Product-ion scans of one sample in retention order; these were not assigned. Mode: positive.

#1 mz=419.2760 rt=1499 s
strong (>30%): 293.149
medium (5-30%): 170.894 294.167 333.148 402.432
weak (<5%): 127.071 141.927 154.903 184.906 198.987 291.950 294.725 334.109 351.074 363.210 365.336 377.386 389.853 399.489 403.045 406.482 411.281

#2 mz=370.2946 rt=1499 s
strong (>30%): 227.041 352.822
medium (5-30%): 328.194
weak (<5%): 165.018 257.163 281.061 289.094 300.069 311.173 313.928 324.189 325.144 326.974 329.221 334.710 351.324 352.088

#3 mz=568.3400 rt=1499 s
strong (>30%): 184.087 550.302
medium (5-30%): 443.095 532.285 549.272 559.211
weak (<5%): 258.826 263.162 285.200 287.890 341.311 364.448 407.213 435.281 460.892 466.367 486.360 491.655 507.393 509.535 551.186 552.390

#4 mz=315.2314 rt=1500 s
strong (>30%): 241.130 265.119 283.207
medium (5-30%): 159.173 173.108 185.166 187.128 195.035 199.137 213.140 223.263 233.120 255.180 297.253
weak (<5%): 109.147 135.039 181.053 226.954 239.171 245.225 259.061 287.221

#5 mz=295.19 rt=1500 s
strong (>30%): 216.943 277.193
medium (5-30%): 162.923 201.025 204.916 213.155 226.951 235.173 236.185 239.195 245.165 251.131 252.053 253.143 253.934 261.986 264.041 265.166 266.242 266.890 274.005 285.848

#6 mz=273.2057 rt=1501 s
strong (>30%): 167.907 199.974 242.060
medium (5-30%): 199.045 218.198 240.844 260.103
weak (<5%): 112.107 149.038 163.954 186.151 188.193 196.144 215.126 228.911 232.069 233.056 238.086 246.024 252.891 256.268 259.079

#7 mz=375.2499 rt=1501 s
strong (>30%): 249.055 375.247
medium (5-30%): 214.191 250.100 357.292 358.149 359.107
weak (<5%): 109.880 127.003 251.153 260.165 268.154 283.042 289.311 290.127 293.904 316.878 330.145 335.129 337.922 348.365 360.293

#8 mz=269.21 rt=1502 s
strong (>30%): 155.023 194.989 251.064
medium (5-30%): 106.959 193.935 269.207
weak (<5%): 81.109 147.166 149.188 161.052 177.112 187.058 201.111 211.267 212.925 223.185 227.203 233.052 241.185 251.984 260.143

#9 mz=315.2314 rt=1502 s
strong (>30%): 205.117 299.212
medium (5-30%): 121.113 151.124 157.200 171.152 173.123 197.123 201.071 215.128 221.199 229.135 232.992 243.192 263.278 267.184 271.071 274.951 281.091 285.261 288.178 300.152

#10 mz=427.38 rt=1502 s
strong (>30%): 128.929 268.964 287.019 409.183
medium (5-30%): 146.973 149.068 167.031 256.067 265.169 270.164 301.065 309.117 315.084 317.345 337.201 341.068 369.291 372.138 381.095 382.286 385.918 410.301

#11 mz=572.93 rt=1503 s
strong (>30%): 318.957
medium (5-30%): 308.103 317.000 317.902 394.965 466.267 511.454 537.361 555.385
weak (<5%): 315.212 319.885 329.185 347.283 362.147 432.403 438.654 439.300 462.918 499.482 514.094 515.117 535.202

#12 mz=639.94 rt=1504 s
strong (>30%): 579.368 580.463
medium (5-30%): 287.100 329.257 381.295 481.478 484.219 497.478 499.390 512.317 513.058 523.014 529.371 577.091 577.651 581.710 583.589 586.921 595.464 621.378 622.404 637.488

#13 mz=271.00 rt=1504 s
strong (>30%): 225.908
medium (5-30%): 252.041 253.054
weak (<5%): 119.867 146.845 156.094 164.047 196.043 197.006 208.943 211.150 214.184 224.242 228.130 229.193 238.996 255.161 256.018

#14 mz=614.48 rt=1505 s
strong (>30%): 597.241
medium (5-30%): 220.930 265.335 397.982 428.869 447.502 494.305 504.998 509.330 510.300 544.538 568.322 569.569 571.844 574.726 577.576 579.630 595.855
weak (<5%): 254.959 361.079 380.738 584.672

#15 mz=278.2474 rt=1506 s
strong (>30%): 200.986 243.194 261.181
medium (5-30%): 120.998 163.080 219.223 260.129
weak (<5%): 128.163 131.029 137.053 149.173 161.088 164.997 184.111 187.096 195.990 198.232 208.145 215.147 236.192 250.255 264.104

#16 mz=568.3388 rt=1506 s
strong (>30%): 550.306 551.322
medium (5-30%): 184.028 524.103
weak (<5%): 185.126 189.163 256.157 266.150 276.803 287.245 337.317 359.342 388.747 422.363 448.478 459.262 486.393 498.448 515.616 527.642 533.438 552.080

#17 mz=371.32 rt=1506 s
strong (>30%): 128.934 147.012 227.033 228.067 240.769 259.128 353.224 353.937
medium (5-30%): 110.881 223.041 265.262 303.165 324.342 325.156 329.060 330.065 331.109 335.282 342.962 352.325
weak (<5%): 236.835 308.307

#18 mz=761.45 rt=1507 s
strong (>30%): 535.540 551.227
medium (5-30%): 325.223 375.057 405.227 492.148 545.157 620.194 647.304 678.892 685.051 692.474 701.295 705.361 716.130 717.997 725.346 725.863
weak (<5%): 237.140 503.529 693.025 744.170

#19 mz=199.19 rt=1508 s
strong (>30%): 157.167 181.024
medium (5-30%): 81.989 82.951 83.984 93.038 94.940 96.026 97.054 121.014 125.080 129.098 137.133 138.881 143.107 153.098 157.984 163.066 164.198 171.169 190.152
weak (<5%): 115.009

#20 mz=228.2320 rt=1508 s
strong (>30%): 87.934 88.952 101.926 102.964 116.050 211.085
medium (5-30%): 70.929 74.041 85.994 95.023 96.980 130.145 131.052 136.088 144.040 145.166 159.184 169.001 171.161 173.193 187.203 187.914

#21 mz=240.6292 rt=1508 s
strong (>30%): 157.054 200.135 221.164 223.216
medium (5-30%): 110.889 119.056 135.105 161.031 167.042 171.158 179.083 180.926 182.987 185.222 185.990 194.967 199.155 201.014 205.261 213.090 224.057 232.085

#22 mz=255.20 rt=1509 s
strong (>30%): 87.923 171.012
medium (5-30%): 127.035 211.216 227.031 237.094 240.168
weak (<5%): 155.117 157.161 164.992 169.162 173.173 184.015 194.932 198.915 200.230 209.061 210.168 214.937 219.134 221.837 235.139

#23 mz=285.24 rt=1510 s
strong (>30%): 108.953 211.194 229.069 243.093 267.056
medium (5-30%): 94.963 97.089 106.959 107.976 110.953 123.086 128.980 136.950 141.078 175.071 217.061 233.215 235.216 238.991 243.925 257.205 268.194

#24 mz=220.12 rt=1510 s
strong (>30%): 178.893 187.970 203.145 207.979 211.075
medium (5-30%): 135.134 154.997 159.021 164.148 174.155 176.966 178.106 180.176 192.238 201.056 202.256 204.075 204.859
weak (<5%): 185.067 186.002 187.064 200.101

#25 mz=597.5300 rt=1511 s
strong (>30%): 327.182 491.029 514.934 569.788 578.866 579.510
medium (5-30%): 235.237 248.284 285.259 290.192 307.254 312.838 321.250 413.826 457.340 495.168 529.167 539.130 540.501 560.923 561.429 567.378

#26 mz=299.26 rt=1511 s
strong (>30%): 281.135
medium (5-30%): 216.943 253.160 263.158
weak (<5%): 94.983 97.052 123.118 133.143 169.146 184.951 188.990 199.158 213.056 215.067 227.001 229.247 237.235 239.072 243.288 257.936 282.343 285.146

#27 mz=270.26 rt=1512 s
strong (>30%): 195.827 225.869 252.133
medium (5-30%): 107.935 121.009 136.087 136.997 155.043 156.028 165.942 199.995 213.151 220.100 227.989 242.115
weak (<5%): 111.078 124.065 170.129 173.033 185.111 186.873 214.004

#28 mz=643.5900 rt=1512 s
strong (>30%): 275.135 373.205 391.156 419.340 458.656 459.471 500.363 507.194 543.565 544.583 557.083 561.451 598.059 606.586 625.358 625.976 638.386
medium (5-30%): 295.094 433.330 490.118 525.485 583.337

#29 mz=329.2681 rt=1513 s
strong (>30%): 219.125 237.073 255.094 311.249
weak (<5%): 103.014 120.977 123.014 135.014 137.037 148.997 163.195 171.051 293.277

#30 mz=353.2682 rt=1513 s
strong (>30%): 243.187 261.130 335.253
medium (5-30%): 130.837 133.092 163.149 200.218 226.803 251.140 263.263 272.227 275.009 279.288 281.198 297.138 336.007
weak (<5%): 195.134 209.178 213.118 229.241 240.991 271.311

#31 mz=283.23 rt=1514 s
strong (>30%): 251.114 265.186
medium (5-30%): 121.087 233.238 241.798
weak (<5%): 95.100 112.951 123.031 125.019 130.983 133.125 134.111 135.159 155.133 181.208 183.046 193.128 211.082 215.207 223.108 241.008 255.146

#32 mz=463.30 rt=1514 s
strong (>30%): 337.157 338.112 377.058 445.278
medium (5-30%): 198.839 214.998 229.150 265.283 277.032 284.301 314.905 332.108 340.047 363.198 380.228 381.205 398.021 403.395 417.340 425.360 427.082 453.740

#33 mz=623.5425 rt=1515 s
strong (>30%): 369.316 549.526
medium (5-30%): 351.359 552.162 563.358 567.339 604.758 605.351
weak (<5%): 213.034 293.209 311.382 394.169 417.970 475.306 545.324 547.403 579.485 585.136 587.089 595.147 606.206 623.543

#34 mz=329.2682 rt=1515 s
strong (>30%): 238.103 256.107 312.148
medium (5-30%): 220.125 237.079 255.155
weak (<5%): 102.974 109.023 121.043 122.033 123.100 124.069 135.057 136.177 138.079 149.108 150.064 163.168 172.203 219.206 288.034

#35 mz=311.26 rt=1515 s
strong (>30%): 135.026 149.004 219.131 237.113
medium (5-30%): 93.057 94.947 96.996 107.017 109.079 111.104 120.962 122.972 136.991 139.050 153.030 163.114 177.139 255.275 293.192
weak (<5%): 90.891 125.061 167.061

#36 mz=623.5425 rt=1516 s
strong (>30%): 369.249 549.490 550.573 567.892 607.283
medium (5-30%): 327.261 351.184 352.327 370.137 375.313 383.305 504.553 519.412 547.283 566.978 568.522 569.739 575.236 589.119 595.467 605.835 606.466

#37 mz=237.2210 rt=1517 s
strong (>30%): 219.186
medium (5-30%): 80.896 94.938 96.919 108.984 120.938 122.975 135.037 137.036 149.029 163.083
weak (<5%): 78.929 83.035 92.991 107.051 110.873 115.119 139.012 151.031 153.112 177.228 195.093

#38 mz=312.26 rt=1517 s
strong (>30%): 220.182 238.195
medium (5-30%): 94.928 95.938 96.977 97.955 106.938 108.929 110.014 120.999 122.041 123.023 124.116 135.018 135.977 149.049 149.984 163.126 164.194 219.089 237.115 256.197

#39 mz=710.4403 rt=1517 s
strong (>30%): 382.021 692.067
medium (5-30%): 308.169
weak (<5%): 238.122 326.177 352.242 533.243 545.876 569.414 590.232 619.234 628.574 636.315 650.371 664.667 678.602

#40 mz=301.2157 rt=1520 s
strong (>30%): 173.081 255.078
medium (5-30%): 283.118
weak (<5%): 159.184 265.225 282.274

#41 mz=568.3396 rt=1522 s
strong (>30%): 550.305
medium (5-30%): 183.962
weak (<5%): 180.880 243.255 249.300 345.977 358.363 410.064 422.332 462.331 497.181 507.420 512.394 514.307 525.229

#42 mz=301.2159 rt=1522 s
strong (>30%): 173.086 174.051 256.082
medium (5-30%): 231.235 255.230 284.190
weak (<5%): 146.137 168.089 202.202 207.165 213.981 214.964 219.244 225.196 227.987 246.276 259.956 268.194 274.257 283.217 285.182 293.078

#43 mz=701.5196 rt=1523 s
strong (>30%): 391.307 620.567 625.490 630.512 672.059 683.299
medium (5-30%): 333.110 365.374 411.666 455.008 496.030 531.326 546.205 596.347 601.405 613.533 619.448 627.264 631.566 665.109 673.936 684.119

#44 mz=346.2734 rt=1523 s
strong (>30%): 104.896 200.195 257.301 264.233
medium (5-30%): 108.958 118.046 170.076 191.874 196.984 198.981 208.053 213.174 239.074 240.296 247.048 262.270 265.206 286.182 290.283 310.244 328.078 331.884

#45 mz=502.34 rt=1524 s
strong (>30%): 295.142 456.860
medium (5-30%): 316.826 484.513 485.210
weak (<5%): 222.873 238.119 260.062 403.417 420.673 421.321 430.809 438.066 443.221 445.312 455.717 459.403 483.866

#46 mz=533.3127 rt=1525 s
strong (>30%): 435.271 489.319 515.364
medium (5-30%): 184.069 220.081 233.171 369.158 387.341 402.984 413.230 419.197 451.028 458.995 460.301 460.997 474.395 481.828 491.309 496.943 514.616 516.450 518.141

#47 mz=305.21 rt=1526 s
strong (>30%): 287.097 305.207
medium (5-30%): 159.023 163.178 175.025 177.225 183.184 231.239 248.989 261.144 269.129 277.094 277.941 289.935
weak (<5%): 151.059 176.135 180.069 245.060 245.993 273.225 281.181 289.088

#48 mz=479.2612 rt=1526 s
strong (>30%): 367.096
medium (5-30%): 317.095 318.110 319.273 461.956
weak (<5%): 157.095 182.964 301.370 368.213 394.300 396.040 410.782 419.442 435.152 437.516 443.190 460.288 461.154

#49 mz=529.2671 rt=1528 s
strong (>30%): 285.191 303.170 511.229
medium (5-30%): 243.068 245.232 247.218 276.202 329.262 332.832 387.651 403.194 442.252 446.371 461.370 469.144 474.089 481.477 484.474 486.223 494.157 510.584 514.946

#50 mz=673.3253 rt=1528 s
strong (>30%): 305.284 655.174
medium (5-30%): 359.316 408.348 459.465 481.347 488.240 511.454 533.309 548.641 610.784 641.219 654.044 655.838
weak (<5%): 457.115 565.326 587.626 591.626 615.109 637.449 643.206 645.146

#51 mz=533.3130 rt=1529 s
strong (>30%): 436.327 516.376
medium (5-30%): 228.151 283.081 301.166 349.183 351.237 367.143 386.312 408.170 427.094 457.264 471.104 473.750 475.255 488.530 498.666 499.425 501.197
weak (<5%): 366.446 505.044 515.002

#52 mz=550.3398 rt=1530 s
strong (>30%): 325.226 471.167 533.148
medium (5-30%): 340.953 436.373
weak (<5%): 248.923 276.298 283.012 308.377 318.289 321.265 331.220 363.076 435.439 453.384 467.558 469.997 470.571 491.051 506.725 510.082 515.353

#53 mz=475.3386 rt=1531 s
strong (>30%): 457.321
medium (5-30%): 432.387 458.272
weak (<5%): 285.162 349.042 363.248 365.243 414.225 415.355 419.174 433.319 438.384 456.276

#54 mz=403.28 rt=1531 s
strong (>30%): 293.303 311.242 385.179
medium (5-30%): 135.014 209.231 215.250 223.202 227.270 269.211 283.244 367.072
weak (<5%): 149.143 173.048 199.188 201.064 211.200 225.191 237.228 251.071 329.080 343.284 357.270

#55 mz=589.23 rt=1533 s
strong (>30%): 490.316 491.238 507.245 508.261 509.229
medium (5-30%): 296.906 354.126 461.378 463.209 489.158 571.211
weak (<5%): 215.041 308.971 323.227 395.469 405.102 409.101 424.514 438.088 457.238 473.326 510.370

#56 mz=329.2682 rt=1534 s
strong (>30%): 219.114 237.133 255.044 311.246
weak (<5%): 102.975 121.133 123.122 134.996 137.095 149.087 163.131 184.981

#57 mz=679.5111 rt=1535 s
strong (>30%): 339.303 431.434 497.336 619.047 619.599 643.527 661.759 662.623
medium (5-30%): 351.357 357.251 414.200 426.434 438.986 505.468 522.217 559.491 617.672 620.362 648.328 649.132 652.370 660.489

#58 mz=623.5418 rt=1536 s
strong (>30%): 369.396 549.572 567.360
medium (5-30%): 237.216 281.213 295.227 311.339 327.246 351.253 371.088 465.011 498.282 517.220 563.096 566.646 577.960 605.336 606.038
weak (<5%): 309.169 389.236 500.436 586.961

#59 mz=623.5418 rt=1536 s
strong (>30%): 550.450 568.381
medium (5-30%): 311.146 312.046 351.091 352.261 369.304 370.400 504.384 547.098 549.095 549.599 564.346 567.510 578.835 579.357 580.387 587.686 606.152 607.310
weak (<5%): 362.096 499.380

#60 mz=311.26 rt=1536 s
strong (>30%): 135.004 219.191 237.155
medium (5-30%): 95.089 107.091 109.021 111.121 121.004 123.057 137.041 149.030 163.105 177.216 255.129 293.274
weak (<5%): 92.927 97.032 167.021 179.232 198.946 269.332 283.147

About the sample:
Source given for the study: sea water
MS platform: TSQ Vantage (Thermo Scientific)
Setting: coastal bay, surface water
Material: surface seawater
Method: reverse phase LC, TSQ Vantage SRM, ESI
Dataset: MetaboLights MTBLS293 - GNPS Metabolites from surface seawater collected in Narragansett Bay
